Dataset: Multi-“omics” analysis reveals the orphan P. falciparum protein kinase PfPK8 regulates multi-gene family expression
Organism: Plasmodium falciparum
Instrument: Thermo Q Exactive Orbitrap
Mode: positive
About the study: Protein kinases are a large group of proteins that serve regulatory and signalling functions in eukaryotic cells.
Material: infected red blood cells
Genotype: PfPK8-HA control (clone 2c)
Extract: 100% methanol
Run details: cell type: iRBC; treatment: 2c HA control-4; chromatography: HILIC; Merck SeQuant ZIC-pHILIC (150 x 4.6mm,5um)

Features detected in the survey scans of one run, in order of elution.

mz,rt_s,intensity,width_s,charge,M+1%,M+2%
661.560,311,6.7e5,14,-,-,-
86.952,311,6.6e5,5,-,-,-
353.266,311,5.8e5,27,-,-,-
633.528,311,4.9e5,37,-,-,-
344.201,311,3.6e5,10,-,-,-
212.121,311,2.4e5,7,-,-,-
662.570,312,9.4e5,38,-,-,-
1202.334,312,5.1e5,38,-,-,-
381.298,312,4.4e5,20,-,-,-
89.842,312,4.3e5,29,-,-,-
87.846,312,2.7e5,7,-,-,-
844.741,312,2.3e5,7,-,-,-
817.709,313,2.3e5,11,-,-,-
349.265,314,9.1e5,23,-,-,-
587.544,314,5.9e5,9,-,-,-
184.067,314,2.4e5,66,-,-,-
753.562,314,1.9e5,7,-,-,-
86.066,315,6.3e5,9,-,-,-
179.107,315,5.8e5,5,-,-,-
870.753,315,5.7e5,8,-,-,-
577.518,316,8.3e5,8,-,-,-
1132.302,316,6.6e5,5,-,-,-
648.627,316,5.4e5,7,-,-,-
909.248,316,4.7e5,9,1,48,-
177.127,316,4.3e5,8,-,-,-
759.644,316,2.8e5,19,-,-,-
89.954,316,1.8e5,10,-,-,-
171.149,317,5.5e5,9,-,-,-
116.070,317,2.0e5,4,-,-,-
611.186,317,2.0e5,7,-,-,-
663.574,318,4.3e5,18,-,-,-
733.612,319,2.1e5,6,-,-,-
87.063,319,2.0e5,50,-,-,-
692.520,321,8.0e5,6,-,-,-
642.597,321,6.2e5,11,-,-,-
87.287,321,5.3e5,16,-,-,-
812.542,321,3.7e5,21,-,-,-
333.290,321,2.7e5,15,-,-,-
298.274,321,2.2e5,12,-,-,-
87.511,322,1.0e6,39,-,-,-
87.176,322,1.0e6,37,-,-,-
146.081,322,9.9e5,7,-,-,-
179.107,322,6.4e5,7,-,-,-
598.540,322,6.3e5,6,-,-,-
86.952,322,5.5e5,4,-,-,-
834.229,322,5.0e5,11,-,-,-
862.784,322,4.7e5,7,-,-,-
1133.306,322,4.1e5,6,-,-,-
684.204,322,3.4e5,9,-,-,-
758.642,322,2.7e5,10,-,-,-
615.574,322,2.4e5,19,-,-,-
903.819,323,6.5e5,20,-,-,-
342.309,323,6.2e5,12,-,-,-
369.240,323,5.8e5,7,-,-,-
925.805,323,4.9e5,7,-,-,-
984.266,323,4.9e5,24,-,-,-
298.310,323,2.6e5,16,-,-,-
820.736,323,2.2e5,15,-,-,-
650.643,323,2.1e5,7,-,-,-
303.253,323,2.0e5,9,-,-,-
250.188,323,1.9e5,7,-,-,-
228.179,323,1.8e5,9,-,-,-
151.096,324,6.4e5,9,-,-,-
798.601,324,6.2e5,14,-,-,-
260.149,324,6.1e5,20,-,-,-
350.317,324,5.2e5,6,-,-,-
816.639,324,4.0e5,14,-,-,-
361.322,324,2.4e5,8,-,-,-
761.734,325,7.9e5,20,-,-,-
86.066,325,6.6e5,9,-,-,-
585.528,325,5.1e5,12,-,-,-
87.847,325,2.7e5,20,-,-,-
344.201,325,2.3e5,23,-,-,-
234.134,325,2.2e5,6,-,-,-
101.071,325,2.1e5,12,-,-,-
401.341,325,1.8e5,7,-,-,-
851.789,326,7.0e5,15,-,-,-
792.634,326,5.6e5,7,-,-,-
765.606,326,4.7e5,6,-,-,-
836.770,326,2.1e5,6,-,-,-
759.222,326,2.0e5,12,-,-,-
847.755,327,4.3e5,15,-,-,-
627.576,327,2.2e5,9,-,-,-
190.107,327,2.0e5,7,-,-,-
197.152,328,2.1e5,36,-,-,-
214.090,329,5.3e5,12,-,-,-
250.118,329,4.5e5,7,-,-,-
803.635,329,2.5e5,18,-,-,-
169.086,329,1.9e5,11,-,-,-
752.559,330,7.4e5,52,-,-,-
238.114,330,5.2e5,12,-,-,-
280.263,330,2.0e5,23,-,-,-
1128.314,331,7.4e5,23,-,-,-
1058.287,331,6.0e5,25,-,-,-
625.560,331,1.6e5,16,-,-,-
86.952,332,5.0e5,5,-,-,-
722.560,332,4.7e5,14,-,-,-
609.528,332,2.0e5,10,-,-,-
787.526,332,1.8e5,9,-,-,-
339.290,333,9.1e5,63,-,-,-
